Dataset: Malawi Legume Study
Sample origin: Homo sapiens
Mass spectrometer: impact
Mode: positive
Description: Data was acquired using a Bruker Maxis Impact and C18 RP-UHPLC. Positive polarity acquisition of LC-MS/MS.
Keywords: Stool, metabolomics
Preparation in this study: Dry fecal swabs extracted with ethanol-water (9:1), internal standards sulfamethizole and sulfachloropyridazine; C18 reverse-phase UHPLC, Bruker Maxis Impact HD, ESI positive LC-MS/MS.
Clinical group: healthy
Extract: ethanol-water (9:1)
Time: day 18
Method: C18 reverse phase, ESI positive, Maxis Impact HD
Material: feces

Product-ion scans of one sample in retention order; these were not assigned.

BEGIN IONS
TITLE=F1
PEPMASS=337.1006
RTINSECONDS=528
121.1049 6
156.9938 3
195.0667 3
200.2041 5
215.8712 6
217.1211 4
223.0221 4
241.0509 3
253.1207 8
260.1242 3
263.1577 3
288.8622 3
312.1894 5
335.1634 5
337.1042 100
END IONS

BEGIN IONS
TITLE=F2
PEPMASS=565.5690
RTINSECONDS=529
264.2701 13
266.2792 10
281.2904 10
282.2767 100
283.2739 12
284.2989 19
295.2894 11
298.2753 13
299.3012 46
309.3283 20
310.3087 82
311.2885 10
311.3129 15
327.3318 28
328.3427 15
562.5082 10
563.3800 11
565.5722 92
END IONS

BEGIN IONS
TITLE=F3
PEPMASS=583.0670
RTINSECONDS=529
117.0938 28
125.1377 17
199.1682 19
263.2343 29
264.2058 18
281.2432 18
281.2917 20
282.2774 21
284.2945 32
299.1387 100
299.2971 20
362.3080 17
372.9744 18
495.4406 31
564.5696 33
565.5733 58
581.4139 21
581.4556 48
END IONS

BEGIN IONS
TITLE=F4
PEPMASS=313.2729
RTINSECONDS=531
80.9500 22
84.0848 25
99.0437 33
99.0833 34
140.1438 29
149.1277 59
294.2727 25
302.2649 25
311.1394 22
311.3111 29
313.2715 100
END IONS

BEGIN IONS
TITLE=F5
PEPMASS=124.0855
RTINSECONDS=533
83.0610 3
97.0751 1
124.0870 100
END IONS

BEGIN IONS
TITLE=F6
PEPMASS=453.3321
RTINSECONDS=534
87.0271 7
157.0754 8
169.0981 8
187.0326 26
188.0236 11
216.9247 7
320.8339 7
348.3298 7
361.2266 7
365.0309 8
368.3251 7
413.2748 8
420.3341 8
432.2323 8
445.3067 7
451.3197 13
451.3753 7
453.3258 100
END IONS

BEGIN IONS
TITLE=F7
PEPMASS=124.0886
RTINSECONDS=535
82.9355 1
83.0632 3
107.0569 1
115.9623 1
116.9725 5
122.0809 1
124.0865 100
END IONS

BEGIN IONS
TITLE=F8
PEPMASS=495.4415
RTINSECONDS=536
90.9731 7
95.0832 8
123.1160 8
158.9628 22
184.0707 13
190.8949 10
236.2353 11
250.2561 9
302.7155 7
320.1243 9
385.1461 7
386.2008 9
453.3245 15
454.3288 14
460.8088 6
493.3430 11
493.4380 7
495.4404 100
END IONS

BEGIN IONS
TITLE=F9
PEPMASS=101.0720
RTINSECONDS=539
88.0025 8
89.0033 8
98.0088 13
101.0719 100
END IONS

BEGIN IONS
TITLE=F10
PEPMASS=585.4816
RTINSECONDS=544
80.9489 4
113.0942 4
222.1902 4
245.2319 7
263.1711 5
263.2444 6
266.2921 4
283.2604 7
299.1330 8
303.3080 4
304.9723 4
316.2044 4
475.9613 4
582.3719 7
582.4880 30
583.2634 5
583.4854 6
585.4857 100
END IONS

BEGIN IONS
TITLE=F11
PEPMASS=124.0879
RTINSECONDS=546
83.0618 3
84.0465 1
98.0748 1
107.0623 2
115.9635 1
116.9755 1
121.9679 1
124.0864 100
END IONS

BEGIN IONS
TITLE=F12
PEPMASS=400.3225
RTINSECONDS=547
88.0416 7
107.0116 9
111.1160 7
117.9570 11
170.9644 10
179.9660 7
185.8857 10
208.8885 7
253.1670 6
284.8111 8
296.3294 22
297.3384 5
326.9510 5
340.3219 6
356.2116 7
367.9997 15
398.3620 8
400.3224 100
END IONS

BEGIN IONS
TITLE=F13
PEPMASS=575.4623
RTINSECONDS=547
119.8554 3
153.1638 3
165.0107 3
176.9635 4
236.9938 3
249.1452 3
255.0716 4
282.2729 6
284.2996 4
296.2643 4
323.3035 3
374.2689 3
486.2677 3
532.8416 5
555.4722 3
561.5021 3
573.3534 5
575.4606 100
END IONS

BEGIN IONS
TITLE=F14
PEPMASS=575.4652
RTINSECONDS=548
81.0741 2
200.9481 2
256.9911 2
282.2790 2
294.2687 2
334.2821 2
437.3389 2
550.0192 2
553.3641 2
554.4541 2
555.5094 2
556.4659 2
573.2831 2
573.3486 2
573.4353 4
573.5026 4
573.9332 2
575.4656 100
END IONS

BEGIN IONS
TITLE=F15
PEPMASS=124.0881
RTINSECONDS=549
83.0613 5
107.0618 3
116.9704 1
124.0867 100
END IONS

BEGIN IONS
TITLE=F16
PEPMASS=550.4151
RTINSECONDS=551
121.0953 37
133.1028 44
147.1153 30
149.0246 34
156.0901 56
268.1763 29
268.2978 100
271.1964 35
281.3018 34
296.3392 44
298.3546 48
300.3516 42
356.3575 31
534.5586 61
547.3820 31
548.3572 35
548.4440 37
550.4127 99
END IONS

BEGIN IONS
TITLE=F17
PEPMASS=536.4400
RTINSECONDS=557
121.1026 13
139.1117 11
149.1300 17
163.1460 10
185.1295 9
229.2147 11
247.2395 24
262.2514 13
264.2641 15
265.2536 39
282.2820 10
300.2951 9
311.2956 100
312.2959 14
430.3675 9
444.3718 42
445.3867 14
536.4376 50
END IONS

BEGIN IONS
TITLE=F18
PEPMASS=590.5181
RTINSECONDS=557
95.0850 3
167.1428 4
175.0354 4
177.1641 2
247.2348 6
265.2497 8
293.2845 5
305.2448 3
311.2963 4
393.0542 2
586.4861 6
587.3064 3
587.4135 7
587.4979 100
588.3547 4
588.4980 39
588.5594 6
590.5223 23
END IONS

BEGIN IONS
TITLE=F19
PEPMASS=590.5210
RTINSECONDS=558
135.1163 3
144.1126 3
203.0623 3
293.2805 5
305.2359 3
311.2881 6
312.2987 4
333.2763 3
352.7980 4
576.5773 3
586.4908 6
587.0796 3
587.4290 6
587.4938 100
587.5430 29
588.3964 4
588.5049 35
590.5206 27
END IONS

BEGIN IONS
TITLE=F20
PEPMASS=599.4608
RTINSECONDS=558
90.9762 9
226.9501 11
230.0880 7
311.3081 10
317.2124 9
328.2826 7
340.2918 8
341.2893 11
356.9721 8
466.2432 9
557.2900 6
557.5189 6
580.5955 7
596.5628 8
596.8833 7
597.3911 7
597.5516 11
599.4668 100
END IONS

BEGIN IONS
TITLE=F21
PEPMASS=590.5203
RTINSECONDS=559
163.1472 3
247.2403 5
265.2577 4
266.2672 4
283.2896 3
293.2730 4
305.2393 4
306.2384 3
307.2571 3
311.2904 15
312.2928 4
575.5215 5
587.4985 100
587.5466 23
588.3789 5
588.5036 44
588.5577 12
590.5201 43
END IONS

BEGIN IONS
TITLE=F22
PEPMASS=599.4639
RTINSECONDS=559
128.1513 8
165.1253 8
195.0627 9
204.1096 8
284.8166 9
317.1848 15
318.2253 14
326.2717 9
341.2520 8
344.2020 9
446.1081 9
533.4741 9
596.3749 10
596.5226 15
596.5971 14
597.5252 19
597.5947 8
599.4609 100
END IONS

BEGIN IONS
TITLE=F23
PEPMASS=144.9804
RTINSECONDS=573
116.9728 2
117.9799 2
121.9656 100
122.9613 1
123.9645 4
131.9610 12
144.9812 43
END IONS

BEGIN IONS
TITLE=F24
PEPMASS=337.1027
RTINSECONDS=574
101.0715 4
108.0840 4
114.0929 5
121.0661 5
169.0312 6
268.9153 4
268.9666 4
291.1247 5
297.9713 3
327.1024 3
335.1812 11
335.3568 5
337.1030 100
END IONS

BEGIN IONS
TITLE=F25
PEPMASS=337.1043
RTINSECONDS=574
127.0249 4
155.0009 5
250.1011 5
277.1412 8
296.3351 7
299.1260 6
303.2915 6
335.1919 14
335.2337 14
337.1000 100
END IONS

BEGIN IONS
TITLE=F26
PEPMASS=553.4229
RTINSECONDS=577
95.0865 3
139.1085 3
181.0997 3
181.1631 3
237.1611 3
273.1770 18
284.2974 4
298.3472 7
299.3480 4
325.2140 17
326.2099 7
329.0258 4
538.5148 4
550.6273 100
551.3531 9
551.5408 5
551.6304 55
553.4176 36
END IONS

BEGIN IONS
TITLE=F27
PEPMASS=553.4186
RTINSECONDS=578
137.1368 3
167.0700 3
177.1631 6
188.1138 3
240.1844 3
241.1873 5
298.3422 18
325.2117 12
326.2132 5
460.3727 6
509.8965 3
538.5300 3
550.3918 3
550.6309 100
551.2424 4
551.4258 4
551.6349 43
553.4166 14
END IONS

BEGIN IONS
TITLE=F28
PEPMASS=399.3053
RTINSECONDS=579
117.9580 5
156.0989 5
159.9823 8
164.9946 10
213.0510 8
226.9532 12
244.9239 8
269.9427 5
279.1084 8
296.3310 7
304.9834 8
309.0900 7
309.1599 8
359.9925 8
378.0105 12
381.3345 5
397.1768 6
399.3100 100
END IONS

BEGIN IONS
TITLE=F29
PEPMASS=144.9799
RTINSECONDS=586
98.9518 1
117.9689 1
120.9645 1
121.9651 100
122.9675 6
123.9645 6
131.9611 12
144.9809 26
END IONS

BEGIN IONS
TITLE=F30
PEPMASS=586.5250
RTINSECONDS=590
125.0975 8
241.2641 3
251.2519 3
282.8210 3
289.2349 2
297.1160 5
300.1398 3
305.2483 4
322.2665 2
329.1563 4
330.2354 3
416.3934 3
450.2053 3
512.9047 3
540.4752 16
583.4730 6
584.4935 5
586.5175 100
END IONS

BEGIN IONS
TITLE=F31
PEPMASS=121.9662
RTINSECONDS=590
121.9647 100
122.0739 14
122.0964 12
END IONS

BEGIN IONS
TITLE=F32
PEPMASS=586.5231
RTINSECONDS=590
137.0247 3
140.0690 4
225.0967 3
227.2103 3
264.2655 5
276.2278 3
294.2213 3
304.2109 4
305.2386 4
456.3471 3
458.4021 3
540.4793 24
541.4758 8
544.3665 3
583.3750 4
583.8615 4
584.3914 5
586.5228 100
END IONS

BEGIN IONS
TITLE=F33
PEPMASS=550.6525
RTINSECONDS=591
143.1053 56
150.0928 69
185.9453 58
246.9833 71
263.1613 82
282.2591 64
298.2766 56
299.3526 96
316.0223 100
422.4761 71
483.1010 51
510.9831 51
546.4132 49
547.3491 78
548.1044 49
548.4730 51
548.5753 76
548.6237 69
END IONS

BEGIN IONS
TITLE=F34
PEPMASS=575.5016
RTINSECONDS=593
125.1364 10
176.9901 9
197.0410 7
211.0553 7
258.9716 7
326.3685 7
333.2839 16
405.2490 9
485.2997 8
511.0764 7
514.5171 9
518.0824 7
559.5232 11
560.5267 11
572.7677 7
573.2702 7
573.4675 8
575.5017 100
END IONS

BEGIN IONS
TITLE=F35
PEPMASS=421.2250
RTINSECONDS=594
127.1509 6
146.9758 12
203.0471 4
228.8640 8
321.1415 15
322.1514 7
337.1674 5
364.4021 5
419.2845 4
421.2304 100
END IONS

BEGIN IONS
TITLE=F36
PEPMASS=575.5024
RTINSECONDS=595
157.0995 7
163.1123 7
195.0585 8
298.3408 7
330.2931 7
333.2732 8
475.5287 8
529.5216 5
559.5115 22
560.5195 8
573.1704 6
573.3522 19
573.4989 18
573.5748 6
575.5001 100
END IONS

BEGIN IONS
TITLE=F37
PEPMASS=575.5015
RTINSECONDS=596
95.0862 9
124.0478 7
149.1044 8
174.9975 6
210.0993 10
315.2913 7
334.2761 8
347.2962 10
532.9739 7
542.4924 7
555.5615 6
559.4927 6
559.5251 9
561.5240 10
572.5381 8
573.3621 11
573.4323 6
575.4962 100
END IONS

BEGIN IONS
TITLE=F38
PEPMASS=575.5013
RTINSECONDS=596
81.0648 3
157.1190 2
271.1166 2
298.2660 3
326.3732 2
397.0689 2
420.3734 2
513.0224 3
529.9899 3
531.5114 2
550.0058 2
551.9928 2
561.5505 2
573.2755 3
573.3578 4
573.4255 4
573.4757 3
575.4983 100
END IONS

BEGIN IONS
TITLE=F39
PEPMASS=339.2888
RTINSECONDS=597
99.0817 5
147.9997 6
170.0454 5
173.0768 5
201.1032 5
211.0604 7
237.1086 6
277.1672 5
295.1586 7
337.0424 5
337.1005 100
337.1819 5
339.2865 13
END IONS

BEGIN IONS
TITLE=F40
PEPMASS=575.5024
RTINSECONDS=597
96.0924 2
115.9720 2
213.0973 2
280.2688 2
337.1484 2
373.3623 2
511.0364 2
527.1605 2
546.4929 2
556.5364 2
559.5347 4
572.4047 2
572.5654 3
573.2139 2
573.4333 3
573.4912 3
573.5446 2
575.4998 100
END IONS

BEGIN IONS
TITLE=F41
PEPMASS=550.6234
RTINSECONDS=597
125.1295 1
172.9787 1
177.1580 2
184.8893 1
269.1728 1
298.3412 8
299.3499 3
323.2566 2
324.3713 1
327.2282 2
349.1512 2
406.0213 1
433.1678 1
534.5220 2
547.9961 2
548.0894 2
548.7033 2
550.6304 100
END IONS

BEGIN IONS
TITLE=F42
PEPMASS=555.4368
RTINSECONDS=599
123.1128 5
133.9767 6
242.2130 5
269.2682 7
273.1764 27
325.3142 8
326.3107 7
327.2251 50
328.2245 15
342.1672 5
383.1362 5
551.6250 5
552.6385 27
553.2678 5
553.3539 7
553.4467 9
553.8571 7
555.4383 100
END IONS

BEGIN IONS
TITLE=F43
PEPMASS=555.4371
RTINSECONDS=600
135.1127 8
150.1366 8
264.2433 9
273.1803 36
274.1822 8
278.2807 8
325.2905 20
327.2255 55
328.2309 23
388.1267 8
510.0393 10
520.8599 14
551.6393 12
552.5024 11
552.5656 10
552.6299 24
553.4039 18
555.4364 100
END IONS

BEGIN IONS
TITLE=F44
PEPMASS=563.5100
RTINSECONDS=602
97.0727 37
97.1005 42
111.1200 47
115.0773 43
126.1414 38
263.2404 100
264.2380 52
264.2659 56
265.2500 58
280.2555 43
281.2560 46
283.2794 43
310.3082 59
548.5450 60
560.3709 71
561.3163 59
561.4073 38
561.4701 41
END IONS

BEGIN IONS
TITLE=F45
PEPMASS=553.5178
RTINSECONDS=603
111.0831 4
125.1361 5
161.1248 4
223.1975 3
240.0064 5
241.1899 3
265.2712 6
283.2852 6
297.1595 3
298.3411 7
311.2900 5
325.3095 3
534.5345 4
535.5345 3
550.5816 4
550.6272 100
551.4586 12
551.6321 56
END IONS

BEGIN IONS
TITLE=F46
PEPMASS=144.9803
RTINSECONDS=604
103.9577 2
116.9688 1
118.9661 1
121.9655 100
122.9669 3
123.9664 3
131.9605 13
144.9807 31
END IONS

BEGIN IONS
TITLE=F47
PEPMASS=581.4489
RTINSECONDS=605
149.0991 7
158.9629 12
221.1455 7
297.2794 19
301.2133 9
311.2642 10
325.2057 20
346.2222 8
399.2457 11
563.4177 8
578.4157 9
578.4728 8
578.5198 7
578.5929 7
578.6475 16
579.4932 8
579.5836 9
581.4512 100
END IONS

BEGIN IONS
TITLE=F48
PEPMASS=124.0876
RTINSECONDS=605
83.0640 1
124.0868 100
END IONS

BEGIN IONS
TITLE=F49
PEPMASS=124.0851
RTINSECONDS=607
83.0634 2
124.0862 100
END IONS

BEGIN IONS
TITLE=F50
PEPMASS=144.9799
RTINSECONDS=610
121.9658 100
122.9710 1
123.9644 6
131.9611 12
144.9805 31
END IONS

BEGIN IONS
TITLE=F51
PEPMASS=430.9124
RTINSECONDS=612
90.9789 17
158.9393 5
158.9624 21
159.9646 6
226.9499 100
227.9528 5
228.9508 5
294.9360 11
336.3193 7
349.2883 6
364.9598 8
365.0198 5
373.1953 5
390.9484 7
428.3002 11
428.3571 5
429.2810 19
429.3295 13
END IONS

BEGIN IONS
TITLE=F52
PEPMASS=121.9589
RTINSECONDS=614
80.9413 100
END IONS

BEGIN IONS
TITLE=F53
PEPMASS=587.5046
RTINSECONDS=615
183.0978 12
227.9492 6
282.2809 6
283.0979 9
350.0524 8
418.0465 7
463.1665 8
495.4235 9
496.4320 13
531.3716 6
566.4718 6
568.9618 5
584.5676 7
584.8784 8
585.4764 28
585.5360 5
585.9147 9
587.4970 100
END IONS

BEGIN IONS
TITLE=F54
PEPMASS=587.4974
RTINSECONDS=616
199.1346 3
226.9510 2
245.9392 2
285.2169 3
299.1368 3
306.2495 2
393.1699 2
474.9848 3
541.3143 3
547.0116 2
557.9996 3
566.5928 3
584.3917 3
584.4993 4
584.9443 2
585.4393 4
585.5081 4
587.5044 100
END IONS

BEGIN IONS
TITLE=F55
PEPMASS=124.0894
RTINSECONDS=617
83.0615 3
84.0659 2
107.0640 1
119.8836 1
124.0864 100
END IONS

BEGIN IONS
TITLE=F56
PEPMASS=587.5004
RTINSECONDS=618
101.0717 2
195.1413 2
261.1338 2
282.2459 2
285.2411 3
299.1341 2
305.2448 2
322.2703 3
449.0467 2
543.3478 2
550.8484 2
583.2914 2
584.3861 2
584.4911 2
584.5909 4
585.4343 2
585.4793 3
587.5006 100
END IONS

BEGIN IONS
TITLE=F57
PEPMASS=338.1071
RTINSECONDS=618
134.9981 16
147.1164 11
167.0136 13
265.1367 11
293.0397 12
336.1226 11
336.2310 9
338.1110 100
END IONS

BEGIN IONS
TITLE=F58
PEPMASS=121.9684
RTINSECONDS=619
98.9756 16
121.9651 100
END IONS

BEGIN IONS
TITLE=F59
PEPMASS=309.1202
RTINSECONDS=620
90.9797 56
101.0698 88
172.9712 100
209.0157 100
223.0522 63
226.9884 59
268.9934 69
269.3014 63
286.0392 78
307.1981 91
307.2278 78
END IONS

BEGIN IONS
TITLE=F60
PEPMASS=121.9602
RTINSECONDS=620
95.0597 5
98.9503 4
121.9640 100
END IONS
